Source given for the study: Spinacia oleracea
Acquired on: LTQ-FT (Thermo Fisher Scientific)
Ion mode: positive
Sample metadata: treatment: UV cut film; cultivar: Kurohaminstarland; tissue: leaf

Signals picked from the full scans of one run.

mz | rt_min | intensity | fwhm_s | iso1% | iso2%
504.309 | 42.35 | 1.1e4 | 11 | 36 | -
789.800 | 42.41 | 7.5e3 | 13 | - | -
745.504 | 42.44 | 2.6e4 | 378 | - | -
614.303 | 42.48 | 1.1e4 | 13 | - | -
552.875 | 42.48 | 1.0e4 | 11 | - | -
789.811 | 42.48 | 1.0e4 | 13 | - | -
236.184 | 42.54 | 2.1e4 | 24 | - | -
691.077 | 42.57 | 1.4e4 | 15 | - | -
614.293 | 42.57 | 1.2e4 | 17 | - | -
552.865 | 42.57 | 1.1e4 | 9 | - | -
541.617 | 42.57 | 9.2e3 | 29 | 49 | -
502.605 | 42.57 | 7.6e3 | 26 | - | -
614.281 | 42.63 | 1.7e4 | 39 | - | -
308.001 | 42.63 | 1.7e4 | 11 | - | -
552.854 | 42.63 | 1.3e4 | 16 | - | -
394.902 | 42.63 | 1.2e4 | 14 | - | -
425.278 | 42.63 | 1.1e4 | 27 | - | -
502.596 | 42.63 | 9.6e3 | 22 | - | -
460.714 | 42.63 | 8.7e3 | 16 | - | -
368.573 | 42.63 | 8.0e3 | 30 | - | -
236.184 | 42.66 | 2.2e4 | 49 | - | -
151.433 | 42.69 | 9.9e3 | 5 | - | -
502.588 | 42.72 | 9.8e3 | 9 | - | -
691.054 | 42.74 | 1.7e4 | 24 | - | -
1037.062 | 42.74 | 1.5e4 | 13 | 98 | -
1382.072 | 42.74 | 1.1e4 | 83 | - | -
425.272 | 42.74 | 9.7e3 | 17 | - | -
1198.792 | 42.74 | 9.2e3 | 15 | 36 | -
378.030 | 42.74 | 8.0e3 | 8 | - | -
789.779 | 42.77 | 1.5e4 | 22 | - | -
1062.569 | 42.77 | 1.2e4 | 12 | 64 | -
227.149 | 42.77 | 1.2e4 | 12 | 43 | -
1360.869 | 42.77 | 1.1e4 | 10 | 85 | -
691.043 | 42.80 | 1.6e4 | 24 | - | -
309.998 | 42.80 | 1.5e4 | 32 | - | -
425.261 | 42.80 | 8.9e3 | 15 | - | -
460.697 | 42.80 | 7.7e3 | 17 | - | -
308.001 | 42.83 | 1.8e4 | 21 | - | -
1105.676 | 42.83 | 1.2e4 | 46 | - | -
394.896 | 42.83 | 1.1e4 | 27 | - | -
1270.803 | 42.83 | 9.8e3 | 15 | 74 | -
921.397 | 42.83 | 8.9e3 | 20 | - | -
614.260 | 42.86 | 1.5e4 | 8 | - | -
482.325 | 42.86 | 8.5e3 | 15 | - | -
552.845 | 42.88 | 1.4e4 | 19 | - | -
368.568 | 42.88 | 7.9e3 | 20 | - | -
425.265 | 42.94 | 1.0e4 | 22 | - | -
855.504 | 42.97 | 1.0e4 | 72 | 57 | -
394.887 | 42.97 | 9.1e3 | 37 | - | -
614.245 | 43.00 | 9.8e3 | 12 | - | -
691.021 | 43.00 | 7.8e3 | 5 | - | -
614.272 | 43.03 | 1.7e4 | 35 | - | -
552.834 | 43.06 | 9.5e3 | 9 | - | -
394.879 | 43.06 | 9.3e3 | 12 | - | -
552.831 | 43.12 | 1.2e4 | 17 | - | -
260.170 | 43.12 | 1.1e4 | 7 | 19 | -
1105.631 | 43.12 | 8.5e3 | 9 | - | -
425.255 | 43.12 | 8.4e3 | 12 | - | -
502.571 | 43.12 | 8.3e3 | 12 | - | -
789.748 | 43.14 | 1.3e4 | 16 | - | -
480.309 | 43.14 | 1.0e4 | 20 | - | -
173.450 | 43.14 | 8.4e3 | 11 | - | -
1039.676 | 43.17 | 1.3e4 | 10 | 53 | -
552.842 | 43.17 | 1.1e4 | 17 | - | -
1128.618 | 43.20 | 1.8e4 | 17 | 75 | 25
812.421 | 43.20 | 9.3e3 | 64 | - | -
460.705 | 43.20 | 8.5e3 | 10 | - | -
614.297 | 43.22 | 1.1e4 | 21 | - | -
552.867 | 43.22 | 9.3e3 | 15 | - | -
502.591 | 43.28 | 1.0e4 | 8 | - | -
394.895 | 43.28 | 9.3e3 | 7 | - | -
460.710 | 43.28 | 8.1e3 | 10 | - | -
921.411 | 43.30 | 7.4e3 | 12 | - | -
691.067 | 43.33 | 1.2e4 | 13 | - | -
552.859 | 43.33 | 1.1e4 | 23 | - | -
394.901 | 43.33 | 8.2e3 | 28 | - | -
425.278 | 43.33 | 8.0e3 | 14 | - | -
691.085 | 43.36 | 1.0e4 | 9 | - | -
486.291 | 43.36 | 7.5e3 | 19 | - | -
469.355 | 43.39 | 1.9e4 | 209 | - | -
746.507 | 43.39 | 1.3e4 | 349 | - | -
691.103 | 43.39 | 1.2e4 | 7 | - | -
789.808 | 43.39 | 9.0e3 | 11 | - | -
541.282 | 43.42 | 2.7e4 | 97 | - | -
485.288 | 43.45 | 3.0e4 | 44 | - | -
695.467 | 43.45 | 1.6e4 | 406 | - | -
552.848 | 43.52 | 1.3e4 | 11 | - | -
394.894 | 43.52 | 9.3e3 | 17 | - | -
921.395 | 43.52 | 8.5e3 | 17 | - | -
691.053 | 43.55 | 1.4e4 | 20 | - | -
789.769 | 43.55 | 1.2e4 | 22 | - | -
834.543 | 43.55 | 1.0e4 | 107 | 40 | -
541.616 | 43.55 | 9.8e3 | 70 | - | -
460.708 | 43.55 | 8.4e3 | 13 | - | -
1105.667 | 43.55 | 7.6e3 | 9 | - | -
378.030 | 43.55 | 7.6e3 | 31 | - | -
691.044 | 43.64 | 1.4e4 | 11 | - | -
552.841 | 43.64 | 1.1e4 | 11 | - | -
502.586 | 43.64 | 7.8e3 | 17 | - | -
425.264 | 43.64 | 7.7e3 | 22 | - | -
